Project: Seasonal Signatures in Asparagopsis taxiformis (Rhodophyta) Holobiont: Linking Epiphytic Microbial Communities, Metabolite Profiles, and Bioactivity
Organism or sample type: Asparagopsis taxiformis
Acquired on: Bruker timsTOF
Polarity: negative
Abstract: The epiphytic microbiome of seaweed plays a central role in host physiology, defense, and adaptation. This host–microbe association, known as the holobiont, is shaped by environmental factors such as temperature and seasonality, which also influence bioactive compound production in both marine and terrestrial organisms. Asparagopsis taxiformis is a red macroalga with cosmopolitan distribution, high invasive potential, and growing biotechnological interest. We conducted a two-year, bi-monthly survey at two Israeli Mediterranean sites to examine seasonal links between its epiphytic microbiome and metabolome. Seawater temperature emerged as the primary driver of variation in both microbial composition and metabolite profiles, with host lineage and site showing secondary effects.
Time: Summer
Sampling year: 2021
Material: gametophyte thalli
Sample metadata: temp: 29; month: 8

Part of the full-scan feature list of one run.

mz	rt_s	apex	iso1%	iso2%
204.913	9	1.2e3	-	-
140.978	14	1.3e3	-	-
143.915	22	1.6e3	-	-
136.924	25	5.9e3	-	-
138.922	25	5.9e3	-	-
240.917	28	6.5e3	-	-
270.844	28	5.9e3	-	-
157.014	28	5.6e3	-	-
152.983	28	5.0e3	-	-
189.004	28	4.3e3	-	-
149.009	30	7.0e3	-	-
172.942	30	6.8e3	-	-
160.965	30	6.6e3	-	-
288.836	30	6.6e3	-	-
240.833	30	6.3e3	-	-
178.917	30	6.1e3	-	-
284.822	30	5.9e3	-	-
218.912	30	5.8e3	-	-
182.930	30	5.7e3	-	-
117.002	30	5.6e3	-	-
176.919	30	5.5e3	-	-
184.928	30	5.5e3	-	-
384.775	30	5.5e3	-	-
346.841	30	5.2e3	-	-
187.007	30	5.2e3	-	-
162.920	30	5.2e3	-	-
160.922	30	5.1e3	-	-
174.880	30	4.4e3	-	-
150.922	30	4.1e3	-	-
148.924	30	4.0e3	-	-
240.900	30	3.5e3	-	-
370.761	32	6.9e3	-	-
374.830	32	6.9e3	-	-
364.766	32	6.9e3	-	-
111.045	32	6.6e3	-	-
142.981	32	6.4e3	-	-
220.946	32	5.4e3	-	-
123.009	32	5.1e3	-	-
376.829	32	5.0e3	-	-
404.680	32	5.0e3	-	-
338.854	32	5.0e3	-	-
398.772	32	4.9e3	-	-
404.765	32	4.5e3	-	-
222.944	32	4.3e3	-	-
358.822	32	4.2e3	-	-
140.983	32	3.0e3	-	-
230.831	34	5.2e3	-	-
265.822	34	4.0e3	-	-
267.820	35	6.6e3	-	-
188.905	35	5.8e3	-	-
312.823	35	5.6e3	-	-
269.818	35	3.1e3	-	-
306.784	35	2.0e3	-	-
294.689	37	6.3e3	-	-
160.977	37	4.4e3	-	-
158.997	37	3.1e3	-	-
298.685	37	2.8e3	-	-
448.671	37	1.6e3	-	-
296.687	39	6.5e3	-	-
332.982	39	5.3e3	-	-
220.996	39	4.9e3	-	-
360.976	39	2.6e3	-	-
318.966	39	2.4e3	-	-
292.691	41	2.8e3	-	-
340.677	41	1.3e3	-	-
359.824	41	1.3e3	-	-
342.675	42	3.7e3	-	-
178.844	42	2.5e3	-	-
217.889	42	1.7e3	-	-
170.944	44	6.7e3	-	-
153.916	45	3.9e3	-	-
362.817	45	2.2e3	-	-
360.820	48	4.2e3	-	-
173.082	50	1.7e3	-	-
355.829	51	2.3e3	-	-
369.844	51	1.8e3	-	-
166.900	51	1.3e3	-	-
226.834	53	5.8e3	-	-
204.951	53	2.1e3	-	-
274.821	53	1.7e3	-	-
184.883	53	1.5e3	-	-
262.845	54	3.7e3	-	-
206.949	54	1.9e3	-	-
518.591	54	1.2e3	-	-
255.233	55	1.4e3	-	-
196.910	55	1.3e3	-	-
230.848	57	1.7e3	-	-
298.901	70	1.1e3	-	-
176.937	73	1.2e3	-	-
364.749	78	1.4e3	-	-
121.029	80	7.0e3	-	-
366.747	80	1.4e3	-	-
256.890	85	2.5e3	-	-
312.822	86	1.3e3	-	-
322.862	89	1.8e3	-	-
298.901	92	1.2e3	-	-
255.233	96	1.4e3	-	-
174.903	96	1.3e3	-	-
446.673	103	2.2e3	-	-
388.834	105	1.5e3	-	-
198.953	106	1.2e3	-	-
296.823	106	1.2e3	-	-
215.849	106	1.2e3	-	-
140.919	108	1.2e3	-	-
116.950	108	1.1e3	-	-
292.764	111	1.4e3	-	-
156.943	112	2.0e3	-	-
264.926	112	1.3e3	-	-
444.675	115	1.7e3	-	-
448.671	115	1.6e3	-	-
180.842	122	1.6e3	-	-
222.915	126	4.1e3	-	-
388.834	129	1.3e3	-	-
116.951	135	1.2e3	-	-
304.832	138	2.5e3	-	-
306.830	141	2.6e3	-	-
264.925	146	1.3e3	-	-
288.887	147	1.2e3	-	-
122.967	151	1.3e3	-	-
132.982	155	1.1e3	-	-
263.836	164	1.3e3	-	-
214.835	169	1.3e3	-	-
228.873	171	1.1e3	-	-
294.904	173	1.2e3	-	-
230.811	173	1.1e3	-	-
120.910	176	1.3e3	-	-
230.871	181	1.6e3	-	-
250.754	188	1.4e3	-	-
228.873	189	1.4e3	-	-
188.905	196	1.3e3	-	-
214.835	200	1.4e3	-	-
188.905	208	1.7e3	-	-
394.851	217	1.7e3	-	-
312.914	218	1.2e3	-	-
252.751	224	1.7e3	-	-
292.764	227	1.5e3	-	-
288.888	227	1.2e3	-	-
275.823	229	2.2e3	-	-
250.754	229	1.6e3	-	-
162.901	230	1.2e3	-	-
118.912	232	2.8e3	-	-
328.879	236	2.3e3	-	-
120.910	237	2.5e3	-	-
188.955	237	1.9e3	-	-
190.954	239	1.5e3	-	-
426.750	240	1.7e3	-	-
372.730	242	1.8e3	-	-
138.020	243	3.2e3	-	-
330.811	243	1.6e3	-	-
188.905	243	1.4e3	-	-
228.832	243	1.4e3	-	-
376.686	249	1.6e3	-	-
260.841	249	1.5e3	-	-
252.751	249	1.4e3	-	-
374.688	252	2.3e3	-	-
256.845	253	1.3e3	-	-
419.682	253	1.1e3	-	-
480.678	256	1.3e3	-	-
420.187	257	3.2e3	-	-
228.833	258	1.1e3	-	-
230.811	260	7.0e3	-	-
162.960	261	1.1e3	-	-
442.659	262	1.6e3	-	-
188.905	263	1.6e3	-	-
228.813	264	6.6e3	-	-
276.799	264	3.2e3	-	-
210.887	264	2.2e3	-	-
446.656	264	1.2e3	-	-
367.865	265	5.2e3	-	-
528.665	265	3.1e3	-	-
444.657	265	2.1e3	-	-
162.901	265	1.8e3	-	-
526.667	268	3.2e3	-	-
465.670	269	1.7e3	-	-
190.971	271	3.7e3	-	-
282.775	272	1.7e3	-	-
192.969	273	3.6e3	-	-
806.440	273	1.3e3	-	-
318.761	274	2.3e3	-	-
284.773	274	1.5e3	-	-
178.051	275	3.0e3	-	-
186.940	275	2.2e3	-	-
437.733	276	5.1e3	-	-
442.726	277	5.9e3	-	-
436.732	277	5.9e3	-	-
248.923	277	3.4e3	-	-
406.759	277	2.2e3	-	-
408.756	277	2.2e3	-	-
435.735	277	1.9e3	-	-
144.045	277	1.8e3	-	-
268.864	277	1.5e3	-	-
280.828	278	1.2e3	-	-
400.868	280	1.5e3	-	-
140.919	280	1.2e3	-	-
346.842	281	3.9e3	-	-
120.021	281	2.4e3	-	-
304.831	283	3.8e3	-	-
143.107	283	3.7e3	-	-
302.833	283	2.3e3	-	-
344.844	283	2.0e3	-	-
